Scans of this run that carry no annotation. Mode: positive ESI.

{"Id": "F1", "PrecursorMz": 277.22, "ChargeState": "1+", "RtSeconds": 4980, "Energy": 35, "ms2": [[120.98,32],[134.94,65],[149.08,85],[161.09,37],[163.01,39],[177.17,33],[195.26,40],[207.00,44],[214.92,32],[221.10,34],[231.09,42],[235.16,100],[241.27,74],[259.25,98]]}

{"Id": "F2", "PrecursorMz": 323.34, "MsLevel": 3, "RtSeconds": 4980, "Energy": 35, "ms2": [[121.01,7],[168.96,14],[180.96,8],[213.11,7],[217.24,7],[225.04,7],[239.03,9],[245.23,14],[247.29,18],[267.14,9],[277.41,6],[281.36,18],[291.41,8],[305.35,100]]}

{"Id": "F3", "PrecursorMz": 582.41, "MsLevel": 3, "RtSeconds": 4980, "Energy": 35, "ms2": [[410.52,10],[516.38,100],[537.60,3],[546.29,5],[564.01,23],[564.76,5]]}

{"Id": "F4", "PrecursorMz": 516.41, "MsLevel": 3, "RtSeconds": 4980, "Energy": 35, "ms2": [[151.82,7],[201.86,8],[220.00,15],[276.03,100],[362.77,7],[498.28,95]]}

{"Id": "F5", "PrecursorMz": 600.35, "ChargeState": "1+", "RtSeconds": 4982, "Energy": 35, "ms2": [[438.49,4],[516.44,92],[546.44,6],[564.30,48],[582.19,100]]}

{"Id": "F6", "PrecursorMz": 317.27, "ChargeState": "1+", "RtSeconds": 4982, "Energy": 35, "ms2": [[133.07,8],[148.88,17],[156.83,11],[160.59,14],[199.48,9],[204.98,11],[215.12,15],[227.33,21],[241.33,11],[241.96,12],[244.37,7],[264.33,22],[282.22,27],[300.03,100]]}

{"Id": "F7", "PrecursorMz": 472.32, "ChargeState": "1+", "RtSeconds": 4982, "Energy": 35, "ms2": [[211.89,3],[217.98,12],[308.53,6],[340.87,7],[384.37,5],[409.20,13],[429.71,4],[437.04,10],[454.23,100],[455.05,5]]}

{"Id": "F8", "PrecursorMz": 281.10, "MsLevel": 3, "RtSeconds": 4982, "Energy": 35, "ms2": [[156.83,3],[179.08,5],[203.36,4],[210.25,8],[239.34,4],[245.15,4],[250.95,7],[253.06,5],[263.23,100]]}

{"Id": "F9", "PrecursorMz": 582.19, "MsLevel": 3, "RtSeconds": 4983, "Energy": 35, "ms2": [[516.47,100],[541.84,4],[546.32,8],[564.23,19]]}

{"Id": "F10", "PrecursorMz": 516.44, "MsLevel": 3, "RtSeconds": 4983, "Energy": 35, "ms2": [[219.92,86],[276.06,100],[498.40,35]]}

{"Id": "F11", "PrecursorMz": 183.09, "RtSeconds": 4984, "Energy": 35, "ms2": [[128.93,9],[146.82,44],[164.98,100]]}

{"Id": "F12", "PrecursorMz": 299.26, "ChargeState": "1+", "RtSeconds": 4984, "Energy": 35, "ms2": [[263.22,6],[281.11,100],[299.10,5]]}

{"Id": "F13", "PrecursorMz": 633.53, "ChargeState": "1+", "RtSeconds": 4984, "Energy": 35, "ms2": [[278.85,35],[349.24,36],[370.24,34],[453.15,39],[547.43,44],[548.29,35],[551.21,38],[556.54,53],[562.98,88],[588.61,65],[597.72,86],[606.15,93],[615.14,100],[616.72,62]]}

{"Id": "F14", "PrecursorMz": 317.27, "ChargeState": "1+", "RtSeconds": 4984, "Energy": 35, "ms2": [[130.93,13],[160.99,10],[171.37,3],[181.28,10],[223.01,16],[235.19,6],[239.24,22],[270.11,3],[282.22,72],[287.08,14],[298.95,6],[300.02,100],[301.06,22]]}

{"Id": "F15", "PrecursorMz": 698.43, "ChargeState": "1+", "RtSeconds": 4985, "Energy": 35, "ms2": [[233.06,99],[307.20,33],[381.11,52],[446.05,48],[465.28,45],[520.86,11],[531.19,100],[562.56,16],[679.50,69],[680.79,61]]}

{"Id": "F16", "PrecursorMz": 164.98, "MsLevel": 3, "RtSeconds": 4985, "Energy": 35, "ms2": [[86.86,6],[128.94,21],[146.91,100]]}

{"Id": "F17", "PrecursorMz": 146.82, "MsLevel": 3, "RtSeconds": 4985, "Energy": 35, "ms2": [[68.84,100],[98.97,4],[102.74,24],[111.06,12],[128.80,59]]}

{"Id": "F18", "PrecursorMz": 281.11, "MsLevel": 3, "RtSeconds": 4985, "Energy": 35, "ms2": [[111.00,7],[129.19,5],[139.00,6],[142.75,8],[149.13,8],[155.05,7],[165.09,7],[197.08,11],[215.12,9],[221.29,6],[239.18,7],[245.30,9],[253.28,6],[263.18,100]]}

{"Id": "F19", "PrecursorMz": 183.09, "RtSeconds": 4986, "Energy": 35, "ms2": [[128.99,10],[146.82,48],[164.97,100]]}

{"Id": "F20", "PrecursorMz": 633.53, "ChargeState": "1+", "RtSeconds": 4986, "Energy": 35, "ms2": [[263.47,10],[281.05,30],[299.15,12],[316.56,12],[339.29,24],[365.34,29],[434.37,7],[450.96,11],[559.95,48],[587.25,7],[589.40,21],[615.11,100],[615.98,12],[616.70,7]]}

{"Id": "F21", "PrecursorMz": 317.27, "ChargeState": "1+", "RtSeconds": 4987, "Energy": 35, "ms2": [[124.73,6],[150.93,14],[179.10,6],[199.14,3],[205.22,5],[233.39,6],[235.43,11],[269.14,7],[281.98,55],[282.81,4],[296.81,10],[297.50,36],[300.09,100],[301.01,17]]}

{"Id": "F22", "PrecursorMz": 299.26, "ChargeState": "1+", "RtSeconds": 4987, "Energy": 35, "ms2": [[263.18,5],[281.16,100],[299.12,4]]}

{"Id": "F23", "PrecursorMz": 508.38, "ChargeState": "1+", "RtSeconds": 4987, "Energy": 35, "ms2": [[181.03,43],[184.32,24],[240.02,100],[320.41,34],[349.97,27],[354.30,19],[485.91,62],[488.60,67],[489.69,22],[490.45,4]]}

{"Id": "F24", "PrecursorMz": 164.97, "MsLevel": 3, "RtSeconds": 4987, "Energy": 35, "ms2": [[128.92,23],[146.93,100]]}

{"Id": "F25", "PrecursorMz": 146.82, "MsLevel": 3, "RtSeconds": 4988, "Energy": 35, "ms2": [[68.89,100],[87.20,4],[128.91,15]]}

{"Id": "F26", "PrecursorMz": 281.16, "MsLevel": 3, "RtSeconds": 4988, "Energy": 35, "ms2": [[100.99,6],[135.24,10],[141.01,13],[155.10,3],[175.23,6],[182.88,10],[197.02,42],[199.14,13],[211.32,12],[221.28,12],[245.29,42],[261.27,13],[263.13,100],[281.43,3]]}

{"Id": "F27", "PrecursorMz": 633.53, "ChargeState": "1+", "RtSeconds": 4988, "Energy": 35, "ms2": [[184.90,20],[230.29,16],[263.35,22],[281.19,36],[295.45,18],[304.23,15],[337.40,27],[393.50,41],[425.79,33],[453.24,16],[528.32,20],[598.48,34],[615.30,100],[621.56,33]]}

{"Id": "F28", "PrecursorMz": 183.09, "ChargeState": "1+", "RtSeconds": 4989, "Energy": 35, "ms2": [[128.93,9],[146.91,53],[164.99,100]]}

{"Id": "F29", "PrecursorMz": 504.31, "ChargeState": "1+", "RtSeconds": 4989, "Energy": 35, "ms2": [[363.30,100],[486.23,7]]}

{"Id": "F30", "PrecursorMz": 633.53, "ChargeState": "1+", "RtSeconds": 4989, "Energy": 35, "ms2": [[263.01,19],[281.32,26],[284.25,43],[317.03,30],[317.93,100],[356.21,38],[387.15,22],[392.49,33],[518.51,13],[582.65,61],[585.31,21],[598.47,76],[615.97,24],[616.90,77]]}

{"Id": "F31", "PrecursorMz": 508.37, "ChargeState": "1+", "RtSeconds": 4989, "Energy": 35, "ms2": [[180.90,100],[183.98,15],[205.33,3],[240.15,84],[271.12,11],[324.24,6],[350.00,28],[435.22,5],[490.15,16],[491.39,5],[493.07,14],[499.15,6]]}

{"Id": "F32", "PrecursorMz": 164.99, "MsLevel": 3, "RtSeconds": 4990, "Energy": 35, "ms2": [[128.92,36],[146.85,100]]}

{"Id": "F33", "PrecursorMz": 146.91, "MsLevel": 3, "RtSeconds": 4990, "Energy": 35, "ms2": [[61.11,8],[68.86,100],[82.89,6],[84.93,13],[105.13,5],[110.86,28],[128.28,7],[129.02,32]]}

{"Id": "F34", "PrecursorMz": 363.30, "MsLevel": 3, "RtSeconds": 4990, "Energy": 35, "ms2": [[121.03,49],[131.04,100],[144.91,32],[151.12,41],[161.06,74],[162.97,30],[169.22,44],[187.12,64],[191.19,96],[193.19,30],[265.19,54],[271.35,48],[289.34,54],[345.64,43]]}

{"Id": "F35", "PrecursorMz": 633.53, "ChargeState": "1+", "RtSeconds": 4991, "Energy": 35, "ms2": [[239.71,51],[281.20,46],[282.10,45],[299.39,100],[300.38,11],[317.76,12],[368.66,46],[460.31,10],[542.98,14],[615.20,30],[616.46,14],[617.27,73]]}

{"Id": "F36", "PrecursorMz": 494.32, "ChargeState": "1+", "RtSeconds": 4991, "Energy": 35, "ms2": [[184.00,20],[476.35,100]]}

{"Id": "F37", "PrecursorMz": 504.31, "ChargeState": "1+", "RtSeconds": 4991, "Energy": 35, "ms2": [[363.36,100],[486.27,7]]}

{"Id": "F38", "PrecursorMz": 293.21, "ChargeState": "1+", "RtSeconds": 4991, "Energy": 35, "ms2": [[125.03,3],[145.04,4],[148.97,6],[163.07,8],[165.15,5],[171.03,11],[205.09,7],[223.09,58],[229.20,7],[247.24,4],[257.25,15],[275.22,100]]}

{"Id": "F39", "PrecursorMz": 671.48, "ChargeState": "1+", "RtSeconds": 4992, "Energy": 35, "ms2": [[337.28,25],[355.23,100]]}

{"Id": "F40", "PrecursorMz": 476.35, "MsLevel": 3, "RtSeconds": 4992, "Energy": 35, "ms2": [[237.14,6],[281.60,6],[417.34,100]]}

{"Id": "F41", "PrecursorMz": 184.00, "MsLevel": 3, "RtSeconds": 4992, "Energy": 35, "ms2": [[60.03,7],[85.91,100],[124.95,48],[166.02,14]]}

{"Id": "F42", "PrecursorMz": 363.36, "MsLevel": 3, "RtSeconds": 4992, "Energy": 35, "ms2": [[130.03,29],[130.95,49],[133.15,34],[136.97,35],[145.23,77],[159.14,23],[173.24,100],[183.18,28],[187.01,25],[215.30,38],[231.19,22],[271.54,67],[289.51,61],[345.28,37]]}

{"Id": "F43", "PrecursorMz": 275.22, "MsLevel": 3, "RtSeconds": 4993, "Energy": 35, "ms2": [[118.94,14],[145.01,13],[147.11,18],[149.09,16],[159.12,20],[163.14,16],[173.13,9],[183.12,19],[185.16,14],[219.03,10],[229.09,10],[239.16,25],[247.33,13],[257.16,100]]}

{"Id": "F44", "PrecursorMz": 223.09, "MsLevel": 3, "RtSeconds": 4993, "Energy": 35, "ms2": [[82.96,5],[121.27,7],[135.13,11],[141.09,8],[143.23,6],[147.20,28],[158.90,25],[163.11,51],[177.08,4],[187.06,29],[205.08,100]]}

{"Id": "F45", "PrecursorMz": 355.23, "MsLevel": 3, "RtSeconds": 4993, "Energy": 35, "ms2": [[319.21,6],[337.28,100]]}

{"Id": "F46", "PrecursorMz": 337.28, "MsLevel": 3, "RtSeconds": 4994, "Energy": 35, "ms2": [[132.77,33],[136.90,29],[150.93,35],[163.16,36],[177.35,46],[181.01,36],[182.89,26],[195.10,37],[200.85,21],[265.54,32],[291.39,68],[307.40,73],[319.29,47],[337.13,100]]}

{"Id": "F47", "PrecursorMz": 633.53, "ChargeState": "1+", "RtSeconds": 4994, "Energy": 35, "ms2": [[166.01,16],[263.62,16],[281.17,21],[313.26,28],[317.13,25],[317.98,100],[452.95,51],[464.46,7],[469.27,50],[470.79,18],[472.39,18],[539.33,10],[565.43,13],[598.10,22]]}

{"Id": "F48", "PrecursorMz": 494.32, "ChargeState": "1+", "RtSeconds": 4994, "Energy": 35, "ms2": [[183.95,16],[476.41,100]]}

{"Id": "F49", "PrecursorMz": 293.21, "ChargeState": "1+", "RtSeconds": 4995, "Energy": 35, "ms2": [[149.06,4],[159.05,3],[163.18,10],[165.19,6],[170.97,8],[223.10,52],[229.29,4],[247.27,6],[257.26,11],[275.23,100]]}

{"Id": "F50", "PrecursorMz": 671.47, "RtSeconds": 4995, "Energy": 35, "ms2": [[319.26,3],[337.28,10],[355.28,100],[653.28,3]]}

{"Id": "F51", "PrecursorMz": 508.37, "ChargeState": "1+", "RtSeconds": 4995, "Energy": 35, "ms2": [[180.97,32],[184.07,16],[240.26,100],[249.12,4],[277.24,8],[281.97,7],[332.68,10],[350.41,25],[357.55,3],[433.16,16],[446.66,4],[475.19,6],[490.35,15]]}

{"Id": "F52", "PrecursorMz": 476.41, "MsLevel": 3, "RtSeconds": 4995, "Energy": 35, "ms2": [[163.11,7],[237.16,5],[417.26,100]]}

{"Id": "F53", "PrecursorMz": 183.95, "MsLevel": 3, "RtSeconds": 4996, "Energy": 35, "ms2": [[59.97,13],[86.01,100],[125.05,73]]}

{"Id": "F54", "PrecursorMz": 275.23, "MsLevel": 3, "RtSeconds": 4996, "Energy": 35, "ms2": [[119.05,10],[133.11,25],[147.13,21],[155.09,16],[157.02,23],[159.12,26],[161.05,14],[163.16,26],[177.06,28],[183.14,16],[229.13,15],[239.06,26],[257.27,100],[264.13,15]]}

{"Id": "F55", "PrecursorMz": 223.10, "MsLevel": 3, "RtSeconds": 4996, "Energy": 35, "ms2": [[94.83,10],[122.71,9],[141.22,3],[145.09,15],[146.73,5],[159.04,14],[161.33,7],[163.08,68],[168.97,5],[187.07,24],[195.18,4],[205.17,100]]}

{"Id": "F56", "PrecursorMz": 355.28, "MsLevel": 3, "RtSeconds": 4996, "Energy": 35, "ms2": [[319.33,8],[337.35,100]]}

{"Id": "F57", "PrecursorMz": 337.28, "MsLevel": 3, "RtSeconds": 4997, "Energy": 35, "ms2": [[124.97,45],[137.02,19],[150.92,74],[165.14,29],[176.97,98],[178.88,27],[181.00,82],[192.87,22],[195.27,23],[208.97,33],[227.16,30],[291.32,80],[307.23,100],[309.22,48]]}

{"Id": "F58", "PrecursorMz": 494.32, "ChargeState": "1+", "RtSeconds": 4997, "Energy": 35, "ms2": [[184.05,23],[476.49,100]]}

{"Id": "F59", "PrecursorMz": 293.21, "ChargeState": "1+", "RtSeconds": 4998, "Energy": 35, "ms2": [[148.96,3],[151.14,4],[163.11,5],[165.00,6],[170.99,6],[205.07,3],[223.17,41],[229.31,4],[239.11,5],[247.29,4],[257.17,10],[275.19,100]]}

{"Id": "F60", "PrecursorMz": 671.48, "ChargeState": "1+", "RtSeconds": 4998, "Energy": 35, "ms2": [[337.38,20],[355.32,100],[372.38,6],[653.30,4]]}

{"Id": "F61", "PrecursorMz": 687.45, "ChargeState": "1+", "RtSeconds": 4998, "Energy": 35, "ms2": [[333.18,5],[335.26,4],[351.25,7],[353.32,31],[370.17,15],[371.18,100],[498.55,7],[514.16,5],[515.30,4],[525.39,3],[543.39,6],[544.32,7],[545.34,7],[669.63,4]]}

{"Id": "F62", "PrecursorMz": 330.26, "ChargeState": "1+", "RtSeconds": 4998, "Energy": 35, "ms2": [[183.08,7],[185.11,7],[277.27,14],[295.26,100],[312.32,4],[313.18,24],[321.41,3]]}

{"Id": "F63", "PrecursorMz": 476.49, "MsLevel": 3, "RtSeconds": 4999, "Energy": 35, "ms2": [[417.30,100]]}

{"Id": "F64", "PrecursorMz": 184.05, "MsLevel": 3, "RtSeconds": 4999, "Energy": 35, "ms2": [[60.01,24],[85.99,100],[124.67,45]]}

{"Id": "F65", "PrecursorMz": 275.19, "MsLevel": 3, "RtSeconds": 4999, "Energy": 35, "ms2": [[104.94,12],[109.03,10],[119.08,9],[133.10,11],[137.01,10],[146.85,16],[151.21,13],[159.06,19],[161.09,19],[173.11,18],[177.23,17],[189.10,13],[228.91,26],[257.18,100]]}

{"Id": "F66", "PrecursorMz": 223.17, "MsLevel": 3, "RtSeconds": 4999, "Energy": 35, "ms2": [[94.90,15],[108.96,6],[122.85,8],[144.98,4],[149.22,4],[163.18,81],[169.18,6],[177.07,11],[181.32,6],[186.63,3],[187.23,12],[205.12,100]]}

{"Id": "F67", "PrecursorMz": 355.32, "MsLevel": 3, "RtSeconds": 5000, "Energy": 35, "ms2": [[319.31,11],[337.23,100]]}

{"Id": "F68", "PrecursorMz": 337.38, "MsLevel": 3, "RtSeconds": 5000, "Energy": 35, "ms2": [[153.03,18],[163.19,74],[171.16,16],[183.26,99],[192.50,16],[197.39,26],[223.32,59],[307.21,62],[318.89,100],[319.50,72]]}

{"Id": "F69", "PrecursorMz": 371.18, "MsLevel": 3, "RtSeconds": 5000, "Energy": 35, "ms2": [[335.32,3],[347.69,4],[353.34,100]]}

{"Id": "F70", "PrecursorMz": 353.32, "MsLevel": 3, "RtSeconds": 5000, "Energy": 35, "ms2": [[102.60,3],[139.78,6],[229.31,5],[238.94,8],[253.00,11],[265.11,14],[283.12,4],[295.31,6],[309.58,10],[329.38,32],[333.30,100],[349.02,15]]}

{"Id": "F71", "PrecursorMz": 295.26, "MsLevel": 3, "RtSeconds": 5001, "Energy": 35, "ms2": [[151.06,11],[162.94,13],[170.79,3],[249.11,4],[277.33,100]]}

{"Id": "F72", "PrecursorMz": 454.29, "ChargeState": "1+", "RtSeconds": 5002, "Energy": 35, "ms2": [[313.30,100],[436.30,7]]}

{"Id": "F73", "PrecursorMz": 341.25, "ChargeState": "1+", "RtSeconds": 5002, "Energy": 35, "ms2": [[305.66,3],[323.32,100]]}

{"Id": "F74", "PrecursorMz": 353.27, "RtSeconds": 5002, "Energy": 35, "ms2": [[162.95,5],[187.01,5],[243.19,41],[261.28,100],[263.14,8],[279.22,5],[335.32,40]]}

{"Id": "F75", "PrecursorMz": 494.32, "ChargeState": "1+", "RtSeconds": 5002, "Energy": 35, "ms2": [[184.06,7],[403.27,3],[476.57,34],[477.31,100]]}

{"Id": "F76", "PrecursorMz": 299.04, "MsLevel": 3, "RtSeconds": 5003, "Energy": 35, "ms2": [[220.22,29],[263.37,21],[281.24,100]]}

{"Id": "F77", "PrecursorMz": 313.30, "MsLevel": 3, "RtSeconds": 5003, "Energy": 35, "ms2": [[95.07,12],[109.00,16],[116.98,4],[122.84,21],[124.80,6],[137.06,20],[150.98,6],[163.08,4],[206.44,7],[239.07,35],[257.35,100]]}

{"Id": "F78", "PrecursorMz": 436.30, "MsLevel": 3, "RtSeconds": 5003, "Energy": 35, "ms2": [[147.41,58],[380.30,43],[393.04,100]]}

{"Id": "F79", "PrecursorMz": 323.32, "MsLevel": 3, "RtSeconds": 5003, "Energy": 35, "ms2": [[121.07,13],[135.08,17],[148.95,15],[157.12,12],[171.32,18],[183.09,13],[199.19,15],[209.39,26],[213.15,13],[245.35,28],[247.34,64],[281.35,36],[287.42,30],[305.31,100]]}

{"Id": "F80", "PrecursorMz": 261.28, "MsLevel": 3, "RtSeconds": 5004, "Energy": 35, "ms2": [[113.02,4],[131.07,5],[137.11,3],[146.95,9],[149.12,10],[159.06,10],[160.99,6],[162.94,6],[173.13,11],[175.08,4],[187.03,6],[201.09,5],[233.28,14],[243.28,100]]}

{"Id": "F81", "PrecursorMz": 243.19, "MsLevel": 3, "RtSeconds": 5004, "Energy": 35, "ms2": [[121.03,22],[130.84,18],[133.27,23],[144.89,51],[147.07,21],[159.04,19],[161.10,56],[173.13,91],[175.09,17],[187.16,100],[189.18,6],[200.27,6],[201.20,22],[215.05,28]]}

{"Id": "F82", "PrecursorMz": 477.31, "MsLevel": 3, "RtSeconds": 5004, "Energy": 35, "ms2": [[165.96,4],[293.17,3],[379.23,4],[417.41,20],[418.40,100]]}

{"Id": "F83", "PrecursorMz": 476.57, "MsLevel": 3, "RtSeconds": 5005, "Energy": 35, "ms2": [[281.22,6],[417.19,74],[418.42,100]]}

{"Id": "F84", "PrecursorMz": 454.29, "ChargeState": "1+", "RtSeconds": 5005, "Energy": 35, "ms2": [[313.37,100],[436.32,7]]}

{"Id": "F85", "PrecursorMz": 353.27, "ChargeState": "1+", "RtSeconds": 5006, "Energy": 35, "ms2": [[161.14,3],[162.92,4],[243.30,27],[261.18,100],[263.27,9],[317.28,4],[335.29,39]]}

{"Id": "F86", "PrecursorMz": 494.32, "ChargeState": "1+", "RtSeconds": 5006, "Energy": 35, "ms2": [[184.05,23],[184.99,4],[476.45,58],[477.39,100]]}

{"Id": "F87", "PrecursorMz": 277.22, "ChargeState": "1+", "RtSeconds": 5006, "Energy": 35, "ms2": [[107.02,23],[121.11,21],[135.06,65],[145.08,11],[149.07,100],[163.08,46],[181.18,16],[195.22,24],[199.16,9],[221.26,23],[231.15,35],[235.23,26],[241.22,46],[259.26,93]]}

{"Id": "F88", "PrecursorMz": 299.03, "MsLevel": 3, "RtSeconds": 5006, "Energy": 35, "ms2": [[141.51,39],[211.22,9],[245.18,23],[263.01,7],[281.29,100]]}

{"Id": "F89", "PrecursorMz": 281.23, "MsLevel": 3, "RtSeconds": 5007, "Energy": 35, "ms2": [[239.08,100]]}

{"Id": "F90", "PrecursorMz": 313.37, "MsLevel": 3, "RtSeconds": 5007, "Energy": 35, "ms2": [[95.11,18],[97.07,6],[109.06,20],[111.00,5],[122.41,4],[123.17,9],[137.03,12],[139.11,3],[151.11,12],[187.23,7],[219.40,4],[221.12,5],[239.15,49],[257.28,100]]}

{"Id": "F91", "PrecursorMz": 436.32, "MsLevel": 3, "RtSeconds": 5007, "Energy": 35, "ms2": [[393.22,100]]}

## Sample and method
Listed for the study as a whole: food metagenome, blank sample
Acquired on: LTQ-FT (Thermo Fisher Scientific)
Sample: organism: food metagenome; food: Pork hum
Data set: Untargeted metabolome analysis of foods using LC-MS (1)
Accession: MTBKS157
